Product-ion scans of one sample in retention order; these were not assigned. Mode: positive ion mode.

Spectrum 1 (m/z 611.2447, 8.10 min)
164.0787:29
299.1352:19
308.8893:18
313.1150:18
325.1173:18
327.1260:20
330.9853:24
347.6573:30
348.9536:20
362.2044:20
372.1308:19
372.1730:20
373.1258:22
385.1423:21
388.1165:26
402.1402:18
417.1969:19
418.9223:20
419.0486:18
430.1889:18
431.1573:18
432.1870:18
438.1987:28
450.1960:27
458.1588:34
476.1852:39
478.1828:18
496.1465:33
497.1639:33
498.5494:31
537.1872:21
555.1721:100
556.1693:44
557.1638:41
565.1981:27
583.2529:22

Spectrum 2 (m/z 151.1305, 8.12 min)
120.0795:8
134.0952:27
135.1035:100
136.1065:20
151.1299:18

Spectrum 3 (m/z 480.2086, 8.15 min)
136.0781:18
190.9606:12
216.0815:14
225.0976:14
239.1183:11
271.0967:12
284.1130:13
285.1264:12
287.1381:19
298.1219:14
298.1687:11
304.1235:14
316.8697:11
326.9173:20
343.1411:23
346.1449:14
349.0279:18
351.1580:13
358.9355:13
363.0192:13
366.9849:16
369.8729:15
370.1485:12
378.1827:21
386.1076:15
388.1508:14
392.1584:18
406.1776:15
415.1587:12
436.8998:12
447.1721:15
455.1107:11
465.1950:15
466.1908:13
476.0049:11
480.2109:100

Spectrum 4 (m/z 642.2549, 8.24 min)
146.0541:76
174.0587:97
184.0794:91
209.1202:95
265.0911:97
271.0967:94
277.0967:76
299.9377:71
317.0079:92
343.1485:82
347.1973:80
371.1601:92
373.1681:95
384.9354:79
399.1723:88
405.3192:77
410.9481:97
435.1253:82
490.1949:89
517.0257:79
521.1610:74
525.2399:73
529.1240:71
541.4271:76
546.3562:79
565.3731:86
574.8580:73
576.1949:88
583.2389:100
584.2438:73
613.2367:74
622.0208:80
627.2684:74
639.3788:91
640.3706:73
640.6376:86

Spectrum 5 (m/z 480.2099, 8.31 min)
237.1067:12
278.1047:15
280.8896:12
284.1344:11
297.1231:19
304.1331:15
305.1230:13
306.9579:12
310.1395:15
316.9475:13
325.1133:13
326.0326:12
327.1619:12
329.1231:19
331.1445:11
332.1412:11
343.1286:16
346.1490:14
347.1644:11
350.0250:13
363.1480:11
371.0756:11
392.1526:12
392.8474:17
393.8302:13
403.1603:14
405.1718:12
406.1756:12
419.2318:16
421.1573:11
449.1775:12
460.4802:15
464.1989:12
465.1872:39
466.1880:20
480.2137:100

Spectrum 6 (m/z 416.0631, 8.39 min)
105.0362:11
149.0582:23
190.9607:12
197.0116:12
209.0483:7
262.9311:7
265.0199:13
265.9441:9
277.1730:7
285.0477:6
322.9031:9
325.0560:12
327.9185:12
329.1161:13
333.9683:14
334.0229:9
337.0698:16
337.1011:100
337.7396:6
338.1129:23
339.1016:9
348.9611:12
349.8093:6
351.0051:11
371.0375:8
371.1985:15
374.1722:10
380.1786:15
382.1875:11
390.8734:9
399.0774:9
405.7081:6
413.0407:17
413.2511:9
414.0485:13
416.0610:21

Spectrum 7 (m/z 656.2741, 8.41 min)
211.9850:4
228.1315:4
265.0912:5
297.1250:5
337.1051:19
338.1060:26
339.1102:11
342.2128:9
386.1899:5
401.2507:4
422.3797:5
437.0206:5
438.0447:5
440.8065:4
465.1902:6
483.2665:5
509.1986:4
517.4513:5
522.3204:5
555.2026:4
557.1625:50
558.1596:16
575.0395:4
577.2561:5
579.4099:6
583.2523:5
598.1707:5
599.1786:6
614.2036:12
616.1754:100
617.0870:5
617.1796:45
618.1903:8
632.2029:4
638.1970:4
656.2762:7

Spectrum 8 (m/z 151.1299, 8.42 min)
118.0661:5
120.0804:13
134.0963:30
135.1042:100
136.1059:16
151.1303:22

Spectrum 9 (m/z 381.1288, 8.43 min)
107.9650:11
135.0031:10
149.0592:14
179.9207:12
188.9139:16
195.9488:17
208.8614:10
215.9764:10
219.0112:10
238.9431:15
241.8900:10
241.9303:12
243.8502:10
248.9661:14
251.0254:10
251.2115:13
264.9811:15
271.0182:14
277.9390:9
293.9364:12
313.2032:13
321.2994:9
328.1781:12
330.9963:14
331.2209:19
337.8604:9
337.9775:12
338.9954:10
340.0038:9
340.1103:9
342.2056:11
349.0281:9
350.8710:11
360.2490:20
361.1070:8
381.1317:100

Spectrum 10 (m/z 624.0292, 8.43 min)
393.9703:5
455.9881:4
477.9916:5
540.0031:10
622.0289:100

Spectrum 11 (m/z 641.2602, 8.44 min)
120.0807:78
200.0683:56
205.9665:65
225.1026:74
265.1496:53
288.9318:62
312.3725:67
330.3955:62
337.0980:74
355.1267:60
359.1355:61
361.1032:70
375.1432:72
386.2604:64
388.1598:57
388.8502:90
389.2113:61
400.9439:74
401.2309:55
411.8647:61
416.2018:53
450.7018:56
457.3640:58
464.2036:76
476.1772:72
500.2086:62
505.9133:56
506.1192:56
558.1423:54
582.7154:63
589.0549:62
598.9109:66
613.2518:58
623.2378:100
639.2584:53
641.2547:65

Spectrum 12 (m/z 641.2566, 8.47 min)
227.1199:17
248.8921:12
253.1331:21
274.9312:13
279.1215:11
283.1097:11
287.1046:12
297.1218:23
312.3726:15
315.1964:11
330.1533:19
355.1290:18
368.1719:12
388.2108:15
415.1672:12
416.1699:11
450.1957:14
458.1715:14
459.1661:11
465.1393:12
476.1831:100
477.1853:45
487.0805:11
494.1864:33
495.1920:30
496.1929:18
503.8206:15
521.2295:12
533.8686:14
540.3212:13
549.2361:12
553.8484:12
566.1893:13
581.2401:12
613.2670:14
641.2606:43

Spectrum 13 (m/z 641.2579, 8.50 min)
238.1071:14
253.0887:17
260.0990:19
295.1037:14
323.1966:13
328.1566:18
329.0621:15
343.2262:18
343.4143:14
368.1414:13
373.1453:16
377.9276:14
385.1778:16
388.7600:16
398.1395:16
415.1834:13
444.1852:13
450.2036:35
451.2176:13
452.9991:16
458.1722:14
476.1828:100
477.1834:52
477.9961:15
494.1903:42
495.1942:20
521.2245:13
532.6094:15
533.1699:14
581.2335:16
585.2405:15
610.2399:13
613.2963:15
616.0447:15
618.1063:15
641.2598:83

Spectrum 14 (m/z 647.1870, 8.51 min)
107.9816:11
212.0923:10
265.1335:14
287.2092:15
308.9210:11
320.9286:10
338.8196:12
372.9416:11
384.8068:11
390.1661:9
398.1713:10
417.2013:9
470.8695:13
505.2869:9
509.1865:13
521.2387:13
542.1501:14
552.7764:12
565.1938:11
571.1459:13
571.3519:14
581.2327:13
582.2256:25
595.2568:11
603.1644:19
604.1664:14
613.2683:22
616.1583:11
617.5077:11
618.2101:15
630.1733:11
631.1556:11
631.1898:25
644.0112:100
645.0180:46
647.1824:11

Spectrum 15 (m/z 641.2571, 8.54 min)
178.0516:12
186.0915:19
198.0775:12
262.1444:13
267.1530:12
283.1075:14
286.1039:12
295.1148:13
298.1414:14
299.1404:22
304.1158:12
313.1434:17
315.1364:12
323.1049:20
343.1293:27
344.1339:13
344.9022:12
357.2034:13
364.8495:15
391.1825:14
398.1444:32
430.0880:12
430.1813:18
450.1905:19
458.1686:42
465.1990:15
468.6825:12
476.1833:100
477.1851:26
478.9277:12
494.1966:34
522.2042:12
556.2116:12
582.2335:17
591.2381:13
641.2592:34

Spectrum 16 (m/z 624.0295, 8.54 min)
393.9726:7
455.9848:6
475.9939:4
477.9883:5
540.0054:15
558.0156:8
622.0296:100

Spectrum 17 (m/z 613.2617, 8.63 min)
173.0965:6
199.9839:6
207.1335:7
234.0218:7
264.9585:6
270.1278:6
272.0579:7
318.0258:7
318.9280:6
357.9372:6
386.1548:6
393.2818:8
413.1137:7
424.1773:7
430.6742:6
434.1713:6
435.8067:8
455.9818:6
462.7383:6
485.4698:6
503.4052:7
511.1103:6
521.0205:6
541.6404:9
543.1337:6
544.1584:10
544.6506:7
553.1508:7
555.1602:9
556.1747:7
557.1628:100
558.1649:20
563.0098:8
580.1097:8
595.2588:6
611.2391:9

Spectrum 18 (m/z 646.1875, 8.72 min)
134.9961:7
265.9670:11
301.9784:6
345.9268:7
352.9581:9
358.1587:6
403.1188:6
429.0526:8
459.9086:7
459.9555:6
492.9222:8
497.1111:7
521.1478:8
526.3173:7
550.3179:7
551.4764:7
553.9000:7
566.9315:8
588.1714:7
591.7631:7
595.1860:6
595.2200:7
598.0785:6
603.1511:12
604.1779:8
611.2231:6
613.2543:8
615.1657:7
617.1862:9
625.2866:7
626.4966:7
631.1426:9
632.7895:6
634.0712:10
641.2275:8
644.0107:100

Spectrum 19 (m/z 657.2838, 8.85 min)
283.0789:12
319.1236:18
353.1414:10
358.1595:10
410.1984:12
428.2451:11
444.2146:12
444.8566:15
463.0681:12
474.3784:10
479.2065:10
492.2303:12
515.1092:12
517.1891:10
530.9572:10
548.2097:10
549.2400:16
557.1634:21
557.2964:10
557.8932:11
558.1708:16
570.8715:11
571.3091:13
573.1849:10
576.8262:11
593.2256:21
593.9826:15
614.1905:11
616.1744:100
617.1831:54
618.1829:31
623.2428:11
624.0332:11
625.2563:42
626.2734:14
653.6953:10

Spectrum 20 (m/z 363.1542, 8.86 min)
139.0121:10
144.1005:10
145.0961:9
153.0190:9
154.0844:8
162.8980:10
175.0027:17
192.9847:7
208.0022:7
226.9247:7
230.9478:6
238.9492:11
242.9156:10
245.9026:8
252.8956:5
273.0929:9
280.9498:7
287.9110:10
299.9344:10
316.9088:6
317.1816:11
325.2283:6
331.0687:8
338.9880:6
360.3207:10
361.2090:7
361.2393:8
363.1570:100

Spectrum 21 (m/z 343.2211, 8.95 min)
147.9628:12
158.9269:13
160.9278:8
160.9959:14
163.0809:8
169.9427:10
181.9632:11
184.0741:10
185.0041:10
202.9527:9
225.9962:11
235.9559:12
247.9165:8
251.1073:6
253.0886:6
262.9354:12
271.1951:8
274.0804:6
275.9385:7
282.9113:9
291.9504:13
294.9676:7
298.9356:6
300.0481:5
303.2904:11
305.1163:11
305.2553:7
314.2500:6
315.1539:6
322.6742:12
327.0001:10
341.2059:10
343.2226:100

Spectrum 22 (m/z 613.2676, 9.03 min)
220.0963:16
224.0944:13
250.9402:14
263.2571:16
295.1146:11
331.2243:11
337.2021:12
355.1411:12
359.0826:14
395.9621:19
398.0161:12
417.2132:11
432.1787:12
437.3493:14
444.1849:13
453.0836:13
469.5529:12
485.1276:13
496.2325:12
498.1377:20
539.5856:15
543.1419:18
545.9330:12
548.0229:12
554.9212:18
555.1739:25
555.3714:12
557.0330:15
557.1613:100
558.1624:32
558.4147:15
563.2221:12
581.2508:13
584.2198:14
610.3914:17
613.2640:14

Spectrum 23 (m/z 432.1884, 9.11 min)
107.9670:18
213.1049:14
223.0766:14
223.1212:14
229.9688:15
243.2134:16
244.0957:15
250.7762:16
251.1216:17
252.0986:16
256.9787:16
276.9543:21
288.9046:14
299.1076:16
300.6930:15
303.9319:14
316.1559:15
327.1505:30
336.0008:14
341.1238:14
345.1752:14
347.1716:16
350.8783:14
354.2490:18
356.1491:16
357.1463:14
374.1511:18
386.1912:36
389.1746:14
392.1598:18
404.1968:15
405.1601:25
407.8876:18
414.1790:42
415.1760:24
432.1891:100

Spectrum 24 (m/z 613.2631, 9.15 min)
269.9510:13
270.1178:10
279.1246:10
283.2046:18
329.1990:13
330.2108:11
352.9989:14
358.1666:12
383.1685:14
385.9120:10
388.9193:11
401.8607:13
418.8692:10
443.9415:14
444.1009:9
445.1710:14
469.1647:12
486.9176:13
498.1491:39
499.1492:10
502.3425:14
514.2778:10
521.2286:12
523.8905:13
543.1593:13
554.1899:10
555.1627:14
557.1613:100
558.1312:13
558.1643:47
575.1633:12
579.2036:14
595.2554:15
599.2076:10
602.1489:25
603.6784:14

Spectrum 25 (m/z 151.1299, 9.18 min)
120.0811:10
134.0960:40
135.1036:100
136.1065:13
151.1294:22

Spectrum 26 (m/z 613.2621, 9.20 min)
130.0521:19
173.1305:34
183.0952:23
242.2832:18
246.0586:21
266.9837:28
271.1067:18
298.1859:20
313.1292:18
330.1061:22
330.1387:18
333.1723:21
347.1548:46
347.1937:20
373.1462:28
374.1389:37
413.9513:22
440.8566:34
472.9055:19
480.2829:23
485.8995:18
488.7992:23
496.1705:22
498.1394:47
498.4296:20
526.9473:21
543.1744:23
544.1489:22
555.1749:28
557.1625:100
558.1624:47
568.2541:25
581.2220:19
583.2278:21
593.4827:19
613.2602:27

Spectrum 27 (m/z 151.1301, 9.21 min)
120.0793:10
122.0960:4
134.0956:34
135.1037:100
136.1064:12
151.1308:17

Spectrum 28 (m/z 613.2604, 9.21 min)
238.9522:11
240.9592:9
242.2895:19
254.8966:10
283.1491:13
285.1217:10
299.9309:11
309.8941:10
312.9109:10
325.2247:10
345.2237:10
347.1571:10
374.1377:10
406.1733:10
446.8231:9
482.1122:10
484.2952:13
495.1515:11
524.9710:11
525.0120:10
529.9761:12
532.9445:10
549.0206:11
555.1509:10
556.1504:10
557.1600:100
557.2210:9
558.1558:20
563.2317:10
569.5073:11
570.2105:10
582.2446:10
595.2533:30
596.2788:13
611.2524:9
613.2598:11

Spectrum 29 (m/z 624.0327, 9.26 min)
351.9576:4
393.9716:5
415.9756:4
455.9847:4
475.9908:4
477.9894:8
540.0063:11
558.0164:7
622.0295:100

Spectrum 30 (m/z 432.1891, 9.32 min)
164.9696:10
168.8883:10
175.0843:10
182.0975:10
223.1272:13
238.1086:10
243.9341:10
251.1211:14
267.9145:10
271.1295:10
297.1215:11
300.1221:10
300.1549:11
325.6591:10
328.1473:22
330.1602:23
343.1223:18
343.1647:13
344.1762:30
345.1846:18
355.1486:12
358.1534:19
371.1496:13
372.1670:16
373.1804:18
374.1461:28
376.1661:20
386.1872:16
388.1580:13
389.1706:14
398.1472:14
402.1335:16
404.1973:17
414.1867:49
417.1645:12
432.1908:100

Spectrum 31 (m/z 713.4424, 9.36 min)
135.0030:12
202.0889:9
244.1268:8
342.0912:9
365.1458:8
390.2916:8
414.8141:9
416.0027:12
429.7204:10
434.8265:7
445.1879:11
478.9012:11
501.8699:9
502.5970:7
522.8116:8
525.9054:8
542.3907:14
546.8401:11
558.1655:6
563.2220:9
574.2474:8
583.9264:11
600.6409:12
603.1603:6
605.9300:7
620.8648:8
624.4603:14
631.5274:8
633.4144:9
644.0221:8
669.3116:13
676.6274:9
679.7682:6
691.2631:8
709.4705:9
713.4393:100

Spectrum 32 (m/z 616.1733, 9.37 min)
257.9207:8
270.1342:13
279.9099:9
293.1996:8
294.1170:9
299.1626:8
334.9363:13
341.1753:8
369.9839:10
404.9427:8
433.9180:9
474.3563:8
474.9156:8
482.1425:7
498.1506:14
518.9869:12
521.9267:11
541.9689:7
542.0199:7
549.9533:11
554.9258:8
556.1763:8
556.2111:9
557.1656:96
558.1612:26
558.2782:8
559.1733:20
566.2157:9
578.2126:7
594.7777:11
595.2729:10
597.2362:9
599.7193:7
605.2100:13
614.1899:16
616.1769:100

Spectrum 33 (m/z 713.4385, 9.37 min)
204.8966:13
223.2015:8
279.1213:10
328.2572:15
329.0546:8
329.1448:8
350.8857:10
411.8806:11
424.1442:9
444.9653:14
489.1995:10
537.0366:16
553.1223:9
555.9014:10
556.8308:9
568.9088:10
572.7460:8
575.8700:13
588.3350:8
610.8585:8
622.0306:10
629.1289:8
631.8074:13
644.0472:14
647.3192:12
648.8087:8
653.2215:11
659.3294:9
669.9501:7
673.4266:7
673.7727:9
676.1046:13
676.2236:12
687.2451:13
701.7468:10
713.4447:100

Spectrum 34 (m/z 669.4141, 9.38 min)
158.9619:6
239.1244:6
269.1244:6
286.8481:6
297.1216:7
315.1820:9
339.1271:6
341.2120:7
343.1316:8
365.1267:6
386.9606:8
409.8716:8
418.9222:6
419.1952:7
448.1953:6
465.1783:12
470.1783:6
473.1477:7
480.2123:13
480.3830:6
483.1875:6
490.1596:10
518.2165:7
522.8707:10
557.3005:6
571.1745:6
577.5619:10
580.4832:6
589.2215:7
606.2337:7
608.9171:7
621.2328:8
628.1750:8
630.2001:13
653.2609:24
669.4172:100

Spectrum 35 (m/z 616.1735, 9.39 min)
117.9182:7
160.9454:7
252.8828:8
310.0201:7
311.1880:7
320.8214:6
321.0032:6
334.8635:10
347.2566:7
409.1708:7
413.1539:8
416.9733:11
463.9889:6
470.1309:8
484.1216:8
485.1451:6
495.1424:8
498.1445:10
505.9622:7
509.2220:8
515.1810:9
526.8968:6
530.8720:6
536.2574:9
548.3257:6
555.1753:20
556.1678:8
557.1663:61
558.1725:21
559.1640:11
567.4761:8
571.3799:7
599.1005:9
601.1384:8
614.1720:16
616.1759:100

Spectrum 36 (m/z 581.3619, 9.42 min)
115.0358:4
210.9575:5
212.9161:5
214.1172:5
243.1141:6
257.1351:5
311.1495:5
331.1729:6
343.1301:6
361.4132:6
362.8752:6
375.1873:6
388.3086:4
411.8807:3
413.9796:4
419.1342:7
431.2442:4
432.1870:3
434.1835:4
446.8734:4
448.9457:6
469.2554:4
474.9596:4
480.2828:4
497.3060:4
513.0015:6
513.9486:4
518.2800:6
520.0939:5
530.4662:4
536.8246:7
553.9324:4
563.4299:5
571.8606:4
577.0791:7
581.3635:100

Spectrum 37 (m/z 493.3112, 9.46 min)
155.0667:9
156.9660:10
188.0266:7
194.9305:10
197.9682:14
210.9142:8
230.8964:9
232.8936:10
241.0396:9
253.9284:15
256.0863:11
258.2758:7
259.1140:11
269.1311:9
293.1112:8
296.8815:9
318.8995:9
326.8994:8
361.0162:8
378.0630:10
397.8813:10
399.2560:7
407.4337:11
409.1710:10
417.4126:9
428.9989:12
429.1638:12
442.5089:8
453.2659:10
453.6600:13
464.1735:7
464.2036:10
476.4395:7
489.3759:10
491.3812:11
493.3127:100

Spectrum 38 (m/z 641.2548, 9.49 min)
186.0776:35
188.0675:48
209.0224:42
293.9158:41
313.2700:29
316.9158:33
324.1345:27
365.9829:40
385.1736:35
387.1917:36
412.1756:28
433.0521:30
463.2262:39
472.9833:58
507.1986:37
511.7987:35
529.1973:40
533.6016:42
547.7947:27
561.8107:27
566.8411:27
568.9991:30
574.8295:36
582.2300:47
588.9725:61
594.2101:72
602.8525:41
605.4843:31
611.2473:83
613.2242:48
616.1677:34
625.2421:36
639.1072:28
639.1675:46
639.3761:34
641.2574:100

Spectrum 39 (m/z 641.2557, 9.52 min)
142.0294:79
144.9594:40
156.0994:52
163.0784:48
206.0435:53
223.1212:70
261.1366:59
280.9264:49
293.1997:36
295.1385:41
355.1599:49
368.8096:45
375.9722:59
389.1719:62
412.1796:38
416.2178:55
419.2115:45
462.1774:73
476.8173:51
504.9063:53
508.8314:62
524.8887:47
530.8880:45
559.1392:48
560.9148:39
572.5461:60
575.3735:58
590.8190:44
594.8895:70
595.7927:38
596.8862:55
597.6498:40
606.1450:35
617.1808:52
638.3929:49
641.2566:100

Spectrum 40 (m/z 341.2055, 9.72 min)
105.0333:21
106.0330:7
163.0743:61
164.0763:5
186.9747:3
202.0833:11
214.9276:7
220.9861:6
224.0320:8
224.9802:7
229.9659:6
234.9361:5
270.1017:4
276.9545:6
291.0602:7
294.2197:7
296.2783:4
299.2111:3
301.2111:5
325.1961:6
326.1299:6
339.3216:7
341.2090:100

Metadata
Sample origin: Streptococcus sp. C150
MS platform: maXis
Run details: material: biofilm extract
Dataset: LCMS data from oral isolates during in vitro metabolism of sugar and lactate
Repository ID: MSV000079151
